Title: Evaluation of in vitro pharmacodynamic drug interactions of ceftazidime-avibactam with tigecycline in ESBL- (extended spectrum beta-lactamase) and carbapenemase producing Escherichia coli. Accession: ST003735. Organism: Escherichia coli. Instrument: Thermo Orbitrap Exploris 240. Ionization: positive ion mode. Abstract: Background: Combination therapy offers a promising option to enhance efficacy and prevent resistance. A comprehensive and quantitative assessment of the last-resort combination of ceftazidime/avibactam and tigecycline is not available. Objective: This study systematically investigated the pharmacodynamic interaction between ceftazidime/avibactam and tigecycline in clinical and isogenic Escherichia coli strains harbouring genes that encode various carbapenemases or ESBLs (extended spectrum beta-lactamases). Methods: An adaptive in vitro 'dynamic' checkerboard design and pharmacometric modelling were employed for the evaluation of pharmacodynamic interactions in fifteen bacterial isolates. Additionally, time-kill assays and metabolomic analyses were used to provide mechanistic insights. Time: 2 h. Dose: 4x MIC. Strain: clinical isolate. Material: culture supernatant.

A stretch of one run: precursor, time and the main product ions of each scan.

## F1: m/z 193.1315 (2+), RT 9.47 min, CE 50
70.0651 999
228.4181 320
86.0965 178
175.1195 112
288.2038 93
60.0557 60

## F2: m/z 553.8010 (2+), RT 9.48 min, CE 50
228.4102 999
143.1174 350
127.0867 256
155.0820 253
187.1077 185
835.4841 149
936.4957 141
115.0868 139
228.4409 120
427.4473 89
246.1865 86
257.6107 82
888.1081 81
129.5793 79
181.1439 72

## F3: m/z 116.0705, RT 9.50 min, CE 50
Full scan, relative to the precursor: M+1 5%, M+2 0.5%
70.0651 999
116.0706 223

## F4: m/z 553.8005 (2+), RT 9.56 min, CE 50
228.4287 999
143.1181 613
127.0869 587
187.1082 501
936.5034 453
228.3971 370
155.0818 320
835.4775 289
183.1506 195
115.0871 182
821.4646 149
138.6828 92
937.4738 88
138.9560 87
722.7036 84
856.8998 83
197.1037 83

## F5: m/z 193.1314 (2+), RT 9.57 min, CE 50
70.0650 999
228.4106 249
86.0963 178
175.1188 127
288.2028 106
116.0707 46
60.0557 44

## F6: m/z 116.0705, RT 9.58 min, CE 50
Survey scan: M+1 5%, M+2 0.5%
70.0650 999
116.0705 240

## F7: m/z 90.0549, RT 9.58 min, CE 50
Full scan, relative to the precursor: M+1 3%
44.0494 999
90.0549 64

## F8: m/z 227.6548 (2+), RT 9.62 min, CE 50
70.0650 999
84.0807 148
183.1491 86
244.1657 69
86.0964 63
147.1127 56
130.0862 51
129.1020 46

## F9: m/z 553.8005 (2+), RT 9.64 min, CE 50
228.4259 999
143.1179 965
936.4897 768
127.0867 655
155.0820 639
187.1082 599
835.4797 310
1030.4050 255
750.3906 251
204.8605 225
311.7930 213
622.4986 205
821.4492 203
254.6193 199
123.8660 183

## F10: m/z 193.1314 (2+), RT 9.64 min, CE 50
70.0650 999
86.0964 161
228.4179 151
136.0757 134
175.1189 132
288.2037 86
60.0557 60
116.0708 36

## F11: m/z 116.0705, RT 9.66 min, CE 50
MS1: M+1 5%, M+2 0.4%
70.0650 999
116.0705 215

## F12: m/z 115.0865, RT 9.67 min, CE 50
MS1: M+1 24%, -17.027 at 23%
70.0650 999
115.0868 78

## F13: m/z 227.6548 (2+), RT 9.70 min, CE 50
70.0650 999
84.0807 149
183.1492 73
244.1656 65
86.0963 64
147.1128 54
130.0861 46
129.1022 44

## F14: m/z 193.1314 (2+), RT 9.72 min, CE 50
70.0650 999
86.0963 169
175.1189 143
288.2029 96
60.0555 56
116.0705 46
110.0712 32

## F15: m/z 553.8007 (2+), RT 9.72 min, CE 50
143.1186 999
127.0863 968
228.4270 922
936.4853 813
155.0813 620
187.1077 600
835.4724 317
183.1493 315
115.0864 241
337.2248 235
821.4509 201
126.9491 196
238.7742 185
229.8184 175
134.8566 173

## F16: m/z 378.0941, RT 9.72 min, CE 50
84.0809 999
158.0603 615
280.1275 610
258.1428 598
129.1025 512
105.8904 423

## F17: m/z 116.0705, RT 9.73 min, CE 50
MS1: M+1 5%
70.0651 999
116.0705 233

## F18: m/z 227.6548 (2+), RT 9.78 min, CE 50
70.0650 999
84.0807 160
183.1492 78
86.0963 72
244.1652 72
129.1023 57
147.1129 55
130.0861 43

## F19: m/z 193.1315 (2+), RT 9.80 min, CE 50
70.0651 999
86.0964 173
175.1189 143
288.2031 102
60.0556 53
116.0705 44

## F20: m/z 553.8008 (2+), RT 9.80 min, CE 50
228.4311 999
143.1180 997
187.1078 708
127.0865 674
936.4909 569
228.3986 485
155.0820 460
835.4788 428
821.4564 248
183.1498 228
920.4892 180
937.5024 155
129.1022 149
892.5092 148
115.0869 146
197.1033 144
1021.0070 132
376.5262 127
354.9781 114
187.7706 112
236.3877 111

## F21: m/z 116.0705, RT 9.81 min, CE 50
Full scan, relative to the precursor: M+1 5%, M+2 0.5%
70.0650 999
116.0705 229

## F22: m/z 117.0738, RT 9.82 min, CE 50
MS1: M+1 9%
71.0683 999
70.0651 289
117.0742 230

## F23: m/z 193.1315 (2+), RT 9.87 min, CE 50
70.0651 999
86.0963 166
175.1191 133
288.2027 105
60.0556 58
116.0706 39
158.0929 31

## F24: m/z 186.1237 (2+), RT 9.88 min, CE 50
70.0651 999
72.0807 191
175.1193 128
228.4096 116
274.1877 63
60.0556 59
116.0710 52
55.0543 30

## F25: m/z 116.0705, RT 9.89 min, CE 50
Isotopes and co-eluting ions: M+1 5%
70.0651 999
116.0706 222

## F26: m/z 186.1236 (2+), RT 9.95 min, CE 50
70.0651 999
72.0807 191
175.1191 115
274.1876 89
60.0556 46
116.0708 38

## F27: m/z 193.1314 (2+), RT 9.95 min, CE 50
70.0650 999
228.4239 471
86.0963 174
175.1193 149
288.2044 98
60.0557 71
56.2277 35
116.0711 33
78.1968 31

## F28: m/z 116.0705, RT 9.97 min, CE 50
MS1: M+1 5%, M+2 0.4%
70.0650 999
116.0705 223

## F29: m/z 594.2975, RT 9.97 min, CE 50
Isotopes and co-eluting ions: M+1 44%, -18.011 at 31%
72.0806 999
70.0653 804
173.1286 781
316.1463 361
224.0407 356
74.0603 337
230.0145 316

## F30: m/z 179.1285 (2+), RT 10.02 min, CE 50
70.0650 999
84.0809 332
86.0965 288
130.0863 176
147.1127 144
228.4053 106
129.1019 77
62.6652 64
332.0458 62
228.4488 62
57.7137 62
51.9551 50

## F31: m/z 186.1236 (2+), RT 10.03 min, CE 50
70.0651 999
72.0807 167
175.1190 112
274.1874 88
60.0557 57
142.0973 42
228.4061 35
140.1429 34
116.0706 32

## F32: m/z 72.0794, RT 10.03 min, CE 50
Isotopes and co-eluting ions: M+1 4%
55.0542 999
72.0807 930
57.0572 144

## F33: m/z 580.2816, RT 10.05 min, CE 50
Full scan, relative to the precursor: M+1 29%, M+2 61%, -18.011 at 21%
72.0808 999
159.1128 818
70.0652 275
187.1080 219

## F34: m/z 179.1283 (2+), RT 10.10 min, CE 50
70.0650 999
84.0807 313
86.0964 237
147.1127 160
228.4055 140
130.0863 120
129.1027 70
228.4374 59
69.0700 38

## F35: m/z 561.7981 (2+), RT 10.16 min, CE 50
228.4276 999
143.1179 453
127.0870 347
228.3959 293
187.1088 287
155.0818 183
952.4892 171
455.9761 163
851.4810 155
215.1639 116
681.3640 113
157.9537 103

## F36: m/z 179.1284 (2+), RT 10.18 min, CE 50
70.0650 999
84.0807 256
86.0964 251
130.0861 162
147.1128 133
228.4115 121
129.1021 59
69.0697 33

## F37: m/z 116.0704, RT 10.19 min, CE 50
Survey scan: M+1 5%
70.0651 999
116.0706 227

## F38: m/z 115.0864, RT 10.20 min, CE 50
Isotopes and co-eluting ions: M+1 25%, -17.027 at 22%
70.0651 999
115.0865 73

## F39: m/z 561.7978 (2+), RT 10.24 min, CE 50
228.4072 999
143.1182 495
952.4874 320
228.4389 302
187.1079 253
127.0860 223
706.3798 139
151.4944 122
221.5104 117
697.8607 116
156.9150 116
198.3594 105

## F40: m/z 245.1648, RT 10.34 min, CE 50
70.0651 999

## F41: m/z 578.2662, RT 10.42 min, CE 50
70.0652 999
115.0871 330
148.1965 287
266.3220 275

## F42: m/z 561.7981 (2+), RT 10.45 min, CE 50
143.1183 999
127.0867 431
228.4284 429
952.4929 366
187.1075 311
155.0821 307
851.4661 281
931.8140 215
385.2178 211
228.4031 207
344.8596 203
837.4791 199
226.7876 175

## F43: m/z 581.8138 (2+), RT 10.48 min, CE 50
228.4123 999
612.3045 725
171.0766 387
143.0813 375
725.3936 277
183.1490 267
127.0862 244
613.2972 157
353.2182 149
848.3547 145
295.6849 145
143.8319 144
551.3492 137
224.6713 135
143.1180 130

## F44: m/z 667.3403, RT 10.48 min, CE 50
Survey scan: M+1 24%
155.0817 999
623.3505 842
84.0807 835
127.0867 601
232.9256 371
301.1860 354

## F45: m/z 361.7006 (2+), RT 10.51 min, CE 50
84.0808 999
129.1020 955
228.4093 607
86.0966 515
141.1026 288
625.3385 248
287.8800 173
558.1141 154

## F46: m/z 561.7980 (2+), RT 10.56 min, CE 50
228.4127 999
249.0716 780
173.1288 332
228.4663 225
143.1168 222
134.0446 212
1099.9012 201
187.1083 177
181.4867 162

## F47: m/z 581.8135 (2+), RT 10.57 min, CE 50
228.4180 999
612.3094 415
143.0813 358
171.0764 237
183.1497 176
555.2928 146
143.1176 123
879.4764 123
127.0867 122
992.5139 105
228.4431 65
913.2858 62
500.2188 61
306.1646 59
159.6832 56
279.2256 53

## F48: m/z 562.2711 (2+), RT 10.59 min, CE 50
228.4108 999
249.0715 823
197.1285 380
348.1393 250
173.1285 243
134.0452 242
187.1445 197
215.1398 163
203.0660 158
215.1028 120
786.7771 86
1045.7267 84
142.1222 84
603.9485 83
143.1178 78
322.2508 73

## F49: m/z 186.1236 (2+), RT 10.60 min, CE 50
70.0651 999
72.0807 198
175.1189 132
274.1875 82
60.0555 57
116.0703 45
228.4177 42

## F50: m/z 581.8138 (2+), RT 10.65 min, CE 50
228.4103 999
612.3091 173
143.0818 152
171.0768 123
228.4413 122
127.0870 114
890.9473 112
201.8196 102
879.4683 100
233.1206 83
259.2801 82
152.8826 77
143.1178 76
321.3631 71

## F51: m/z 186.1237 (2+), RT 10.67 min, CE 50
70.0651 999
72.0807 185
175.1189 122
274.1873 110
60.0556 52
228.4179 44
116.0706 39
158.0929 31

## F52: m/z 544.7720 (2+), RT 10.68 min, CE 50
120.0812 999
228.4282 680
171.0767 524
129.1027 498
177.1021 494
228.4031 433
122.6988 372
1088.1433 348
515.4194 343
180.8928 305

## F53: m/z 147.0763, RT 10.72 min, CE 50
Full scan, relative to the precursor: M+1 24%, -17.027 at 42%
84.0807 999
44.0494 696
130.0863 115
56.0495 39

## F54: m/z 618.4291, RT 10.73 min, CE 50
86.0967 999
70.0653 906
601.3441 557
528.0309 504
68.0494 501
84.0809 490
72.9126 472
238.9430 457
160.2007 435
131.8946 412

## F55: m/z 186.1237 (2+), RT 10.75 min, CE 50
70.0650 999
72.0807 201
175.1188 141
274.1874 125
60.0555 54
116.0707 52
158.0925 41
228.4272 32

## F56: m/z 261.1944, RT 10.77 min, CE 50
84.0807 999
85.0839 619
244.1732 56
129.1021 47
130.1061 37
56.0494 36
147.1130 32

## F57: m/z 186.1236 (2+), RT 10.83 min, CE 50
70.0651 999
72.0807 196
175.1191 141
274.1881 120
60.0555 46
116.0706 39
228.4284 38
158.0924 37

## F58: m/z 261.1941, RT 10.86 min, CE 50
84.0807 999
85.0840 606
244.1734 53
56.0494 38
129.1021 35
130.1061 34

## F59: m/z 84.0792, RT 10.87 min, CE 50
56.0494 999
41.0385 283
84.0806 177

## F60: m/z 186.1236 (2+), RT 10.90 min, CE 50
70.0650 999
72.0807 183
175.1191 166
274.1874 111
60.0554 52
116.0707 37
158.0930 33
